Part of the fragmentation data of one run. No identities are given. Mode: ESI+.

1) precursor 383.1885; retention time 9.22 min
119.016 : 13
133.071 : 13
135.041 : 14
151.003 : 20
162.138 : 13
168.071 : 15
168.978 : 13
171.030 : 14
205.035 : 14
209.049 : 31
211.072 : 13
230.083 : 15
234.073 : 15
235.069 : 14
241.054 : 13
277.076 : 13
282.044 : 14
307.107 : 14
311.936 : 14
317.197 : 13
319.195 : 22
325.204 : 20
326.210 : 22
355.208 : 22
361.220 : 19
365.178 : 100
366.181 : 15
383.191 : 38

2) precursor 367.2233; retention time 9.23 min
91.055 : 46
110.090 : 43
119.083 : 65
121.093 : 31
122.092 : 35
129.068 : 38
133.105 : 56
134.094 : 62
145.105 : 43
174.130 : 54
175.135 : 37
183.116 : 40
186.963 : 31
216.174 : 60
239.131 : 51
257.140 : 93
266.183 : 49
275.153 : 100
288.191 : 32
293.149 : 34
315.172 : 47
334.998 : 31
337.193 : 50
347.191 : 41
347.264 : 42
349.208 : 56
365.279 : 51
367.221 : 65

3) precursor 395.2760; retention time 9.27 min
98.982 : 15
110.979 : 14
123.113 : 15
128.987 : 16
131.002 : 15
155.010 : 37
181.050 : 18
192.047 : 18
229.078 : 14
237.041 : 17
243.122 : 18
251.207 : 15
275.158 : 15
276.920 : 17
293.161 : 14
298.068 : 16
309.171 : 16
319.197 : 20
325.084 : 18
335.174 : 14
337.203 : 14
347.138 : 17
353.195 : 22
353.953 : 16
361.069 : 15
372.223 : 19
393.263 : 46
395.276 : 100

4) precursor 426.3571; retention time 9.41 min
104.118 : 12
135.115 : 20
137.136 : 11
144.101 : 34
158.040 : 12
162.948 : 10
163.006 : 11
177.130 : 11
184.070 : 22
186.919 : 14
238.868 : 12
247.238 : 24
255.155 : 12
255.856 : 10
286.996 : 12
295.029 : 10
299.672 : 12
303.188 : 22
322.231 : 12
328.960 : 12
353.200 : 12
355.218 : 10
357.221 : 12
367.195 : 21
367.289 : 19
381.367 : 10
423.018 : 11
426.357 : 100

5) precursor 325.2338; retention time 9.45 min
109.099 : 21
112.011 : 17
118.917 : 21
125.003 : 28
135.118 : 17
136.931 : 100
139.031 : 36
154.942 : 61
158.037 : 19
163.978 : 20
180.966 : 18
181.965 : 26
182.027 : 17
184.075 : 94
185.098 : 18
192.952 : 39
210.965 : 29
223.144 : 17
228.990 : 28
236.983 : 17
237.084 : 18
245.153 : 20
254.137 : 18
263.150 : 17
269.107 : 18
275.194 : 19
310.312 : 23
313.019 : 18

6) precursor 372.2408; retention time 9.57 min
90.019 : 12
105.070 : 12
107.084 : 13
121.098 : 20
131.003 : 100
131.084 : 12
135.115 : 12
147.121 : 14
149.014 : 22
155.038 : 10
159.118 : 11
161.130 : 15
161.149 : 10
187.153 : 11
196.110 : 39
205.141 : 9
218.080 : 11
261.219 : 14
289.150 : 14
290.147 : 10
296.997 : 10
307.156 : 11
315.150 : 13
317.180 : 83
318.183 : 18
335.190 : 57
336.193 : 28
355.959 : 10

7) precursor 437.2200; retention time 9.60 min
135.011 : 4
155.011 : 4
172.991 : 4
174.917 : 4
176.157 : 5
186.952 : 4
188.946 : 4
190.963 : 4
196.036 : 4
201.172 : 4
254.064 : 5
279.124 : 7
317.177 : 100
317.302 : 5
318.182 : 10
319.186 : 9
323.135 : 4
335.188 : 34
336.191 : 10
337.271 : 6
339.286 : 4
345.009 : 4
356.233 : 4
361.296 : 4
365.174 : 4
375.193 : 5
415.216 : 4
435.308 : 4

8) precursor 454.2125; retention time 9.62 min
80.086 : 7
145.119 : 7
150.987 : 8
159.011 : 7
166.024 : 7
168.097 : 8
184.071 : 8
194.004 : 10
209.013 : 7
210.063 : 9
211.061 : 8
229.030 : 8
245.914 : 7
305.105 : 8
310.875 : 8
317.178 : 100
318.179 : 25
319.176 : 12
324.041 : 9
324.231 : 8
333.155 : 11
335.190 : 51
336.190 : 17
338.197 : 8
361.133 : 8
380.691 : 8
407.229 : 8
452.369 : 14

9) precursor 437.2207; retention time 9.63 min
98.978 : 4
133.037 : 5
139.114 : 5
144.949 : 4
153.023 : 5
178.021 : 5
185.011 : 5
197.030 : 5
232.104 : 5
251.997 : 5
262.808 : 5
273.178 : 4
273.879 : 4
277.882 : 4
282.951 : 4
292.127 : 5
298.935 : 5
315.157 : 5
317.179 : 100
318.181 : 27
325.160 : 5
331.184 : 4
335.188 : 41
335.264 : 4
336.189 : 12
339.294 : 5
342.188 : 4
417.140 : 4

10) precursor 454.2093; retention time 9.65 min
131.001 : 7
157.097 : 7
164.154 : 7
166.119 : 7
168.045 : 11
170.116 : 8
172.986 : 7
194.003 : 10
229.004 : 9
240.088 : 7
243.087 : 7
249.092 : 8
256.102 : 8
265.152 : 7
268.798 : 7
283.095 : 7
317.176 : 100
318.182 : 19
329.076 : 8
333.139 : 13
335.189 : 54
336.189 : 12
338.175 : 7
339.208 : 11
342.179 : 11
361.215 : 8
372.726 : 7
452.367 : 15

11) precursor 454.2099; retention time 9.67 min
131.000 : 8
137.052 : 9
140.996 : 9
165.028 : 9
195.182 : 7
215.078 : 9
219.081 : 8
230.012 : 8
232.040 : 8
249.985 : 9
265.155 : 8
266.151 : 9
301.184 : 8
317.177 : 100
318.185 : 19
319.192 : 16
321.046 : 8
323.227 : 8
333.150 : 11
335.187 : 52
336.198 : 11
337.196 : 9
359.071 : 8
375.243 : 8
391.216 : 11
407.175 : 8
441.852 : 16
452.373 : 20

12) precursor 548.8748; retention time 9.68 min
104.109 : 13
131.001 : 45
184.075 : 18
196.111 : 75
205.127 : 12
261.212 : 16
317.178 : 100
318.182 : 38
319.190 : 17
320.935 : 15
335.190 : 41
336.194 : 13
336.241 : 18
337.199 : 16
349.962 : 18
372.240 : 45
372.740 : 21
373.246 : 20
385.205 : 12
391.214 : 15
392.235 : 12
429.189 : 16
462.274 : 15
477.244 : 13
487.277 : 20
487.327 : 16
539.249 : 12
541.266 : 17

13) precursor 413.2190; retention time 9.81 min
121.035 : 4
122.000 : 5
125.019 : 4
135.120 : 5
142.010 : 4
155.034 : 4
171.041 : 4
189.004 : 5
214.976 : 4
221.098 : 4
225.936 : 4
239.173 : 5
243.138 : 4
255.179 : 5
293.179 : 100
293.687 : 5
294.188 : 13
311.190 : 99
312.190 : 27
313.188 : 7
313.201 : 5
313.207 : 7
325.199 : 4
329.132 : 4
329.199 : 45
347.999 : 4
350.934 : 5
390.146 : 5

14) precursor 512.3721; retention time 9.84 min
112.028 : 68
130.999 : 27
135.120 : 19
149.011 : 20
184.078 : 17
185.111 : 11
193.115 : 21
223.048 : 25
230.133 : 85
239.147 : 12
278.159 : 11
293.178 : 97
294.181 : 18
311.140 : 15
311.190 : 90
311.256 : 26
329.201 : 31
330.197 : 17
337.209 : 14
341.300 : 18
348.241 : 100
348.745 : 53
349.240 : 33
350.241 : 11
377.022 : 15
413.029 : 11
434.200 : 12
453.529 : 11

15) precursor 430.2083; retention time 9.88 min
126.978 : 9
147.005 : 10
149.009 : 16
159.014 : 13
165.091 : 49
176.995 : 9
188.976 : 11
193.993 : 20
212.006 : 14
233.929 : 12
234.212 : 9
237.029 : 10
241.037 : 10
247.086 : 9
285.037 : 9
286.160 : 11
293.180 : 69
294.179 : 14
296.055 : 10
311.189 : 100
312.188 : 17
323.976 : 10
326.348 : 9
329.197 : 31
330.201 : 25
382.712 : 10
387.274 : 12
388.155 : 10

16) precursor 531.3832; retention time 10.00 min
133.094 : 13
135.115 : 11
147.996 : 12
163.996 : 13
168.983 : 11
237.106 : 12
248.966 : 12
255.961 : 11
264.103 : 13
304.942 : 11
315.160 : 15
321.366 : 12
362.060 : 15
366.889 : 15
367.114 : 13
376.080 : 14
378.446 : 13
379.236 : 11
389.902 : 11
404.054 : 14
418.922 : 14
428.199 : 15
447.134 : 14
478.518 : 16
480.584 : 13
491.105 : 12
515.353 : 13
531.389 : 100

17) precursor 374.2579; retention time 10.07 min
93.070 : 5
95.087 : 8
98.976 : 5
103.021 : 5
109.099 : 9
112.028 : 34
112.991 : 9
119.084 : 5
131.002 : 83
132.005 : 5
135.115 : 5
147.116 : 5
149.013 : 27
161.134 : 5
163.146 : 5
167.024 : 7
175.147 : 5
197.118 : 28
206.123 : 14
223.049 : 19
243.139 : 8
263.236 : 11
319.193 : 91
320.197 : 18
321.199 : 5
337.204 : 100
338.209 : 24
355.213 : 9

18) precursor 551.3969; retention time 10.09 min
95.085 : 5
109.100 : 4
112.028 : 30
123.116 : 6
131.001 : 61
133.102 : 4
149.012 : 21
175.148 : 4
197.118 : 67
206.124 : 38
223.049 : 13
243.142 : 47
244.146 : 3
245.226 : 6
263.237 : 22
264.240 : 6
319.193 : 50
320.196 : 11
321.202 : 4
337.205 : 55
338.206 : 14
355.215 : 7
374.257 : 100
374.759 : 45
375.259 : 13
375.762 : 6
376.256 : 3
393.227 : 9

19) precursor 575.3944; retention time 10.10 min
60.082 : 9
131.001 : 33
147.111 : 10
149.011 : 17
175.094 : 36
176.143 : 9
184.104 : 16
185.103 : 9
193.169 : 9
197.121 : 15
221.119 : 100
223.129 : 9
243.143 : 12
313.270 : 12
319.198 : 24
331.171 : 10
337.206 : 23
339.198 : 9
367.192 : 42
368.200 : 13
374.253 : 10
374.357 : 9
374.767 : 12
385.216 : 18
393.228 : 11
395.234 : 9
398.256 : 38
398.759 : 35

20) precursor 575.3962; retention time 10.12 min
105.066 : 10
112.029 : 10
112.997 : 9
131.001 : 45
131.085 : 10
149.014 : 16
159.119 : 8
166.084 : 14
175.091 : 10
181.089 : 11
197.120 : 8
206.121 : 20
212.108 : 10
221.118 : 100
222.122 : 8
223.114 : 9
243.141 : 25
263.232 : 18
319.197 : 11
337.201 : 34
338.208 : 10
367.197 : 19
368.198 : 12
374.260 : 21
374.759 : 19
398.256 : 53
398.760 : 33
399.264 : 9

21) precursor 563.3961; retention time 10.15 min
112.028 : 13
131.002 : 31
149.012 : 16
149.130 : 12
163.149 : 11
172.103 : 11
181.105 : 11
197.118 : 37
206.121 : 18
209.120 : 69
210.121 : 20
218.124 : 16
241.019 : 13
243.142 : 22
245.232 : 11
263.238 : 33
264.240 : 16
319.194 : 29
337.204 : 45
337.271 : 17
338.279 : 13
343.194 : 25
374.255 : 24
374.763 : 20
386.259 : 100
386.761 : 47
387.262 : 21
413.200 : 10

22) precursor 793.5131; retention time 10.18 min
178.018 : 3
319.194 : 75
320.197 : 18
321.200 : 2
337.205 : 100
338.208 : 24
339.215 : 3
355.217 : 8
356.221 : 5
363.215 : 2
374.761 : 2
375.221 : 3
393.231 : 89
394.236 : 21
439.236 : 38
440.241 : 9
441.249 : 3
655.452 : 3

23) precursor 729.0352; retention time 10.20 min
131.002 : 3
197.119 : 11
206.125 : 4
243.142 : 7
263.236 : 2
319.195 : 6
337.205 : 7
337.272 : 2
374.259 : 100
374.760 : 46
375.260 : 12
375.761 : 3
376.254 : 2
377.266 : 29
378.268 : 4
393.231 : 3

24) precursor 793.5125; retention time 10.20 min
319.194 : 75
320.195 : 14
321.198 : 3
337.205 : 100
338.208 : 21
339.209 : 3
355.214 : 10
393.231 : 80
394.235 : 21
395.239 : 4
439.235 : 33
440.241 : 11
441.242 : 2

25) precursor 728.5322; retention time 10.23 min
131.001 : 4
197.118 : 13
206.124 : 5
243.141 : 9
263.237 : 2
319.193 : 7
337.205 : 10
337.272 : 3
374.257 : 100
374.759 : 44
375.260 : 13
375.760 : 2
376.254 : 3
377.266 : 32
378.268 : 5
393.230 : 3

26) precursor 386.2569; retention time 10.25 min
105.068 : 19
112.990 : 19
131.001 : 97
131.084 : 17
133.101 : 18
138.969 : 16
149.011 : 58
150.011 : 25
151.001 : 19
155.019 : 20
166.026 : 15
171.010 : 16
172.100 : 47
172.985 : 17
173.992 : 16
175.150 : 16
181.104 : 41
197.117 : 24
206.122 : 21
209.118 : 58
217.017 : 17
319.113 : 17
319.191 : 63
337.207 : 49
337.272 : 17
343.197 : 100
344.193 : 26
361.204 : 30

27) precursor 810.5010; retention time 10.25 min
163.113 : 3
260.053 : 3
319.195 : 56
320.195 : 10
335.168 : 4
337.205 : 65
338.205 : 13
339.206 : 5
343.196 : 5
355.214 : 9
383.204 : 3
393.229 : 52
393.732 : 5
394.236 : 16
395.238 : 4
397.210 : 3
409.192 : 3
411.202 : 7
413.208 : 6
417.235 : 3
418.230 : 5
438.234 : 3
456.172 : 3
456.226 : 100
456.302 : 3
457.230 : 20
458.229 : 5
595.381 : 3

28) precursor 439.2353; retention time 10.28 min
97.970 : 3
98.986 : 3
131.003 : 5
144.066 : 3
154.029 : 3
177.003 : 4
200.109 : 3
219.096 : 3
251.189 : 3
263.235 : 4
271.129 : 3
287.208 : 3
290.130 : 3
319.194 : 81
320.098 : 4
320.194 : 16
321.205 : 6
322.211 : 4
331.199 : 3
335.180 : 3
337.205 : 100
338.207 : 22
339.200 : 3
340.297 : 3
349.225 : 4
353.219 : 3
355.216 : 18
356.210 : 3

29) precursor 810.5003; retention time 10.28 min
184.081 : 7
193.997 : 7
212.010 : 5
268.158 : 5
319.195 : 72
320.200 : 5
334.012 : 6
335.165 : 6
337.204 : 100
337.253 : 9
338.209 : 16
339.208 : 7
351.217 : 5
355.221 : 13
361.194 : 5
377.271 : 5
393.231 : 57
394.228 : 23
411.202 : 10
442.195 : 8
452.292 : 5
456.225 : 93
457.230 : 25
458.226 : 10
484.261 : 5
491.240 : 5
550.748 : 5
578.860 : 5

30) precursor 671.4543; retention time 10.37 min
187.015 : 3
313.271 : 4
317.178 : 100
317.303 : 3
318.183 : 23
319.193 : 24
320.203 : 8
335.187 : 67
336.192 : 11
337.205 : 38
338.207 : 7
339.220 : 3
341.177 : 21
342.180 : 6
342.765 : 3
343.230 : 4
353.198 : 4
355.206 : 5
357.236 : 3
359.199 : 4
362.255 : 4
363.249 : 5
369.204 : 3
393.235 : 11
394.234 : 6
395.245 : 3
565.583 : 3
671.453 : 5

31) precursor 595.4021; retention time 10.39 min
301.200 : 5
317.179 : 100
318.182 : 21
319.188 : 4
335.190 : 42
336.192 : 9
337.190 : 2

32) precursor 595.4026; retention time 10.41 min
301.199 : 7
317.179 : 100
318.182 : 19
319.187 : 2
335.189 : 41
336.193 : 10
337.195 : 2

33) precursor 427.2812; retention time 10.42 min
107.083 : 8
159.982 : 8
160.967 : 10
171.044 : 9
180.045 : 9
189.023 : 11
190.018 : 10
195.030 : 9
196.933 : 10
212.051 : 9
223.049 : 10
233.005 : 10
246.158 : 9
263.157 : 8
273.194 : 8
275.137 : 8
286.952 : 9
301.198 : 15
303.200 : 14
317.178 : 11
319.199 : 13
324.277 : 8
332.207 : 9
347.264 : 9
361.273 : 9
425.213 : 19
425.258 : 22
427.281 : 100

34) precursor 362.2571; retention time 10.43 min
95.085 : 5
112.028 : 4
112.992 : 11
121.032 : 6
128.053 : 4
131.001 : 12
149.013 : 8
171.036 : 5
197.120 : 10
209.088 : 5
221.086 : 7
231.144 : 5
239.093 : 5
245.100 : 6
279.122 : 4
295.197 : 10
313.201 : 8
314.210 : 5
315.195 : 4
317.179 : 100
318.179 : 29
319.193 : 8
331.218 : 11
333.170 : 4
335.190 : 52
336.191 : 16
337.206 : 16
338.220 : 5

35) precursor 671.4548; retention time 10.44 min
221.219 : 5
239.231 : 6
241.051 : 5
301.205 : 8
313.273 : 6
317.178 : 100
318.181 : 17
319.193 : 30
325.210 : 5
335.188 : 54
336.194 : 15
337.204 : 52
338.207 : 8
341.181 : 37
342.190 : 9
343.185 : 5
355.215 : 8
357.233 : 8
359.181 : 6
364.257 : 5
365.192 : 7
375.256 : 7
377.265 : 8
389.227 : 5
393.237 : 11
421.142 : 5
526.460 : 5
671.459 : 9

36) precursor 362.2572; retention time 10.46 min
95.083 : 9
109.096 : 8
112.027 : 18
119.016 : 8
123.113 : 8
131.001 : 35
134.993 : 6
149.011 : 9
209.087 : 8
223.046 : 6
227.099 : 7
263.098 : 6
263.232 : 7
279.129 : 7
295.193 : 12
313.202 : 29
314.208 : 6
317.177 : 100
318.184 : 23
319.190 : 23
320.202 : 14
331.216 : 13
332.215 : 7
335.188 : 66
336.188 : 16
337.201 : 25
339.207 : 7
353.202 : 7

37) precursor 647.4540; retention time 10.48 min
145.040 : 4
176.979 : 3
213.090 : 3
286.716 : 3
295.265 : 3
314.208 : 6
316.855 : 3
317.177 : 100
317.306 : 5
318.181 : 21
319.189 : 6
321.177 : 5
323.189 : 5
331.221 : 4
332.228 : 3
335.188 : 67
335.259 : 4
336.195 : 10
337.214 : 5
341.179 : 6
345.235 : 4
347.199 : 4
348.209 : 6
379.174 : 3
382.237 : 3
385.260 : 3
643.918 : 3
647.448 : 9

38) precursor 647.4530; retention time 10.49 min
230.246 : 3
233.099 : 3
248.107 : 3
262.086 : 3
303.193 : 4
313.202 : 5
317.178 : 100
318.178 : 22
319.231 : 4
321.143 : 3
323.200 : 6
331.216 : 3
332.232 : 5
335.190 : 63
335.241 : 3
336.191 : 17
337.209 : 3
341.182 : 4
341.252 : 4
346.219 : 4
347.191 : 6
357.703 : 3
367.205 : 3
367.246 : 3
370.225 : 3
374.935 : 3
575.828 : 4
647.451 : 10

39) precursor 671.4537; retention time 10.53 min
138.030 : 7
147.118 : 8
163.151 : 7
240.156 : 7
253.142 : 7
316.094 : 7
317.177 : 100
318.146 : 7
318.183 : 14
319.191 : 22
320.202 : 15
335.188 : 50
335.228 : 6
336.199 : 9
337.204 : 45
338.207 : 18
341.178 : 40
342.182 : 11
348.210 : 7
382.297 : 8
393.256 : 8
417.189 : 7
421.186 : 7
469.144 : 7
482.121 : 7
622.025 : 13
669.338 : 7
671.462 : 17

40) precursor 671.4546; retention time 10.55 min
293.182 : 20
301.200 : 12
311.186 : 15
313.200 : 10
317.177 : 100
318.180 : 11
319.191 : 35
320.195 : 10
335.188 : 40
336.193 : 16
337.204 : 36
338.215 : 12
341.177 : 17
342.181 : 16
343.196 : 15
345.207 : 43
346.210 : 22
355.196 : 12
357.229 : 11
363.250 : 14
364.233 : 10
369.231 : 11
387.234 : 10
393.232 : 16
393.258 : 14
415.240 : 15
425.203 : 10
622.008 : 9

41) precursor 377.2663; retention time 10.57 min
98.968 : 3
101.988 : 3
106.076 : 3
109.096 : 5
110.972 : 3
119.079 : 3
129.068 : 3
131.000 : 10
135.076 : 3
136.100 : 3
147.128 : 5
149.014 : 3
151.082 : 3
161.128 : 4
163.050 : 3
163.154 : 3
184.884 : 3
187.083 : 3
293.179 : 68
294.181 : 12
297.178 : 3
311.187 : 100
312.190 : 10
313.205 : 3
329.198 : 32
337.210 : 5
365.937 : 3
377.264 : 52

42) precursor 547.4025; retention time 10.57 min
293.178 : 70
294.181 : 12
311.189 : 100
312.191 : 17
313.195 : 3
329.200 : 40
330.203 : 6
545.397 : 2

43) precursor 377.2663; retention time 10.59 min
115.022 : 2
117.070 : 2
131.000 : 3
134.003 : 2
149.013 : 2
158.036 : 2
185.087 : 3
193.126 : 3
201.110 : 2
222.079 : 3
244.154 : 5
249.180 : 2
293.178 : 62
293.243 : 2
294.181 : 6
311.190 : 100
312.190 : 5
317.174 : 4
319.190 : 4
320.196 : 3
321.081 : 2
321.228 : 3
329.199 : 48
330.202 : 4
338.208 : 2
351.270 : 3
370.087 : 2
377.264 : 44

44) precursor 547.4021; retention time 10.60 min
293.178 : 67
294.181 : 11
311.189 : 100
312.192 : 16
313.190 : 2
329.200 : 32
330.203 : 6

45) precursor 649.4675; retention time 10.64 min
293.175 : 17
294.182 : 5
299.191 : 3
311.188 : 26
312.194 : 4
317.184 : 3
319.192 : 14
320.193 : 6
321.207 : 60
322.211 : 14
323.217 : 3
329.198 : 8
330.203 : 4
337.204 : 22
338.204 : 7
339.219 : 100
339.282 : 5
340.223 : 20
341.230 : 4
343.214 : 3
357.230 : 27
358.233 : 6
393.224 : 7
394.237 : 4
395.245 : 18
396.243 : 4
611.373 : 4
649.470 : 17

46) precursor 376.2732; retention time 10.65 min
103.022 : 9
109.103 : 9
112.028 : 65
121.098 : 7
123.117 : 7
131.002 : 62
132.007 : 7
135.115 : 11
149.011 : 21
149.130 : 11
197.119 : 12
223.048 : 52
244.148 : 31
273.099 : 6
293.183 : 17
311.186 : 25
312.195 : 6
319.193 : 8
321.209 : 84
322.214 : 18
329.198 : 6
330.205 : 6
337.200 : 13
339.220 : 100
340.224 : 29
341.223 : 6
357.230 : 25
358.234 : 6

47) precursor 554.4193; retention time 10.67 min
112.028 : 68
131.001 : 20
135.116 : 4
149.012 : 8
197.118 : 6
198.125 : 6
207.132 : 7
223.048 : 36
224.050 : 6
243.145 : 4
244.149 : 100
245.152 : 7
265.251 : 12
299.197 : 5
321.209 : 32
322.210 : 7
337.200 : 7
339.220 : 40
340.224 : 11
357.232 : 11
358.233 : 4
375.267 : 10
376.273 : 80
376.774 : 48
377.274 : 15
377.782 : 4
395.245 : 9
413.256 : 6

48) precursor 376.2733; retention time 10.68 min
95.085 : 8
98.974 : 7
103.021 : 10
112.028 : 84
112.991 : 9
121.102 : 11
131.001 : 74
132.004 : 11
135.119 : 10
149.012 : 25
167.021 : 8
206.124 : 6
207.133 : 6
223.048 : 51
224.053 : 7
244.149 : 24
265.254 : 12
293.180 : 6
311.190 : 17
319.191 : 6
321.209 : 88
322.213 : 19
337.203 : 13
339.220 : 100
340.225 : 32
343.213 : 9
357.229 : 24
358.233 : 9

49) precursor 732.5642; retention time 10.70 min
112.028 : 11
207.132 : 3
223.048 : 5
244.150 : 34
245.152 : 2
321.209 : 4
339.220 : 6
375.265 : 12
375.768 : 6
376.273 : 94
376.774 : 53
377.273 : 16
377.776 : 4
378.269 : 3
379.282 : 100
380.285 : 11
395.246 : 4

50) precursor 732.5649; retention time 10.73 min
112.028 : 4
207.132 : 2
223.048 : 2
244.150 : 26
321.209 : 4
339.220 : 5
339.288 : 2
375.264 : 7
375.766 : 3
376.273 : 100
376.775 : 44
377.274 : 15
377.777 : 3
378.271 : 3
379.282 : 90
380.285 : 9
395.247 : 3

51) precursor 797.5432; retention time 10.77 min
112.990 : 2
129.102 : 2
178.019 : 7
184.077 : 4
321.209 : 66
322.212 : 10
325.197 : 3
339.221 : 100
339.284 : 3
340.223 : 28
341.227 : 3
357.232 : 31
358.232 : 7
365.236 : 3
377.239 : 6
395.247 : 85
396.248 : 25
397.255 : 3
413.259 : 9
414.258 : 3
441.253 : 61
442.255 : 21
443.252 : 4
460.255 : 2
659.487 : 7
660.488 : 3
661.499 : 4
677.497 : 3

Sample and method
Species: Mus musculus
Instrument: maXis
Preparation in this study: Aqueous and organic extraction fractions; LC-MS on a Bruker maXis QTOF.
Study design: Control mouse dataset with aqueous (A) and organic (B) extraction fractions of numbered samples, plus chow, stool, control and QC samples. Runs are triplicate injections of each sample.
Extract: aqueous
Data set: Mouse dataset
